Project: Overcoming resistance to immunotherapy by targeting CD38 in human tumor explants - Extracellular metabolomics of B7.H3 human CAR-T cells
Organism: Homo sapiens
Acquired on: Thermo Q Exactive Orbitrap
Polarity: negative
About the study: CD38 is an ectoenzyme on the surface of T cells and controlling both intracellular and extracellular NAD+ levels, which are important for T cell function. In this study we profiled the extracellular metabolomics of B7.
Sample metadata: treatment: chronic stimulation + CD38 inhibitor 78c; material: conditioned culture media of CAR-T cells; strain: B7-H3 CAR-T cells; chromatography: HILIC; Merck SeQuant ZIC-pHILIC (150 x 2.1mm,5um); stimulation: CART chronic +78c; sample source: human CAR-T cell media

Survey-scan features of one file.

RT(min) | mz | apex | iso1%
1.68 | 337.184 | 4.9e5 | -
1.68 | 329.248 | 4.8e5 | -
1.68 | 355.265 | 3.4e5 | -
1.68 | 821.576 | 3.2e5 | -
1.70 | 255.250 | 1.9e6 | -
1.70 | 365.246 | 1.2e6 | 31
1.70 | 713.577 | 1.2e6 | 45
1.70 | 279.163 | 1.1e6 | -
1.70 | 373.276 | 1.1e6 | -
1.70 | 347.280 | 1.0e6 | -
1.70 | 451.254 | 8.8e5 | -
1.70 | 547.260 | 8.3e5 | -
1.70 | 309.173 | 8.1e5 | -
1.70 | 388.155 | 6.4e5 | -
1.70 | 479.304 | 5.7e5 | -
1.70 | 389.236 | 5.4e5 | -
1.70 | 391.252 | 5.0e5 | -
1.70 | 481.283 | 4.9e5 | -
1.70 | 764.567 | 4.5e5 | -
1.70 | 383.297 | 4.0e5 | -
1.70 | 305.248 | 4.0e5 | -
1.70 | 349.204 | 3.3e5 | -
1.72 | 374.245 | 3.1e6 | 24
1.72 | 272.119 | 2.0e6 | -
1.72 | 281.124 | 1.5e6 | 40
1.72 | 685.546 | 1.3e6 | 31
1.72 | 421.226 | 1.3e6 | 27
1.72 | 183.011 | 1.3e6 | -
1.72 | 435.957 | 9.5e5 | -
1.72 | 313.078 | 7.0e5 | -
1.72 | 437.257 | 6.1e5 | -
1.72 | 613.542 | 5.5e5 | -
1.72 | 401.307 | 5.5e5 | -
1.72 | 312.298 | 5.5e5 | -
1.72 | 407.247 | 5.1e5 | -
1.72 | 375.311 | 4.6e5 | -
1.72 | 323.189 | 3.8e5 | -
1.73 | 283.137 | 2.7e6 | 14
1.73 | 269.248 | 2.5e6 | 16
1.73 | 283.110 | 2.1e6 | 21
1.73 | 327.232 | 1.7e6 | 35
1.73 | 667.533 | 1.6e6 | 37
1.73 | 241.217 | 1.4e6 | 22
1.73 | 403.306 | 1.3e6 | 29
1.73 | 279.232 | 1.0e6 | -
1.73 | 687.581 | 7.7e5 | -
1.73 | 659.547 | 7.1e5 | -
1.73 | 686.423 | 6.6e5 | -
1.73 | 280.116 | 6.5e5 | -
1.73 | 375.275 | 5.8e5 | -
1.73 | 341.179 | 5.6e5 | -
1.73 | 666.537 | 5.5e5 | -
1.73 | 351.161 | 5.4e5 | -
1.73 | 353.200 | 4.8e5 | -
1.73 | 585.509 | 4.6e5 | -
1.73 | 694.570 | 4.5e5 | -
1.73 | 309.279 | 3.9e5 | -
1.73 | 371.280 | 3.8e5 | -
1.73 | 471.117 | 3.8e5 | -
1.73 | 77.793 | 3.1e5 | -
1.75 | 309.153 | 2.3e6 | 24
1.75 | 253.217 | 2.2e6 | 17
1.75 | 295.137 | 1.8e6 | 20
1.75 | 323.168 | 1.5e6 | 22
1.75 | 343.227 | 1.3e6 | 28
1.75 | 311.183 | 8.7e5 | -
1.75 | 251.201 | 8.4e5 | -
1.75 | 327.163 | 8.0e5 | -
1.75 | 317.212 | 7.6e5 | -
1.75 | 393.230 | 6.3e5 | -
1.75 | 325.147 | 6.0e5 | -
1.75 | 225.634 | 5.5e5 | -
1.75 | 390.285 | 5.2e5 | -
1.75 | 303.233 | 4.8e5 | -
1.75 | 511.220 | 4.0e5 | -
1.75 | 221.085 | 4.0e5 | -
1.75 | 301.217 | 3.3e5 | -
1.77 | 413.197 | 2.2e6 | 29
1.77 | 279.123 | 1.3e6 | -
1.77 | 329.269 | 1.0e6 | -
1.77 | 319.228 | 9.8e5 | -
1.77 | 225.133 | 9.0e5 | -
1.77 | 345.243 | 5.7e5 | -
1.77 | 280.952 | 5.5e5 | -
1.77 | 313.148 | 5.3e5 | -
1.77 | 329.187 | 4.7e5 | -
1.77 | 267.232 | 4.5e5 | -
1.77 | 207.069 | 4.2e5 | -
1.77 | 269.121 | 4.0e5 | -
1.77 | 337.145 | 3.1e5 | -
1.77 | 170.997 | 3.0e5 | -
1.77 | 399.221 | 2.9e5 | -
1.79 | 337.053 | 2.3e6 | -
1.79 | 379.215 | 1.7e6 | 28
1.79 | 293.645 | 1.2e6 | 38
1.79 | 359.222 | 1.2e6 | 29
1.79 | 189.104 | 7.3e5 | -
1.79 | 239.129 | 5.6e5 | -
1.79 | 307.137 | 5.0e5 | -
1.79 | 395.150 | 4.6e5 | -
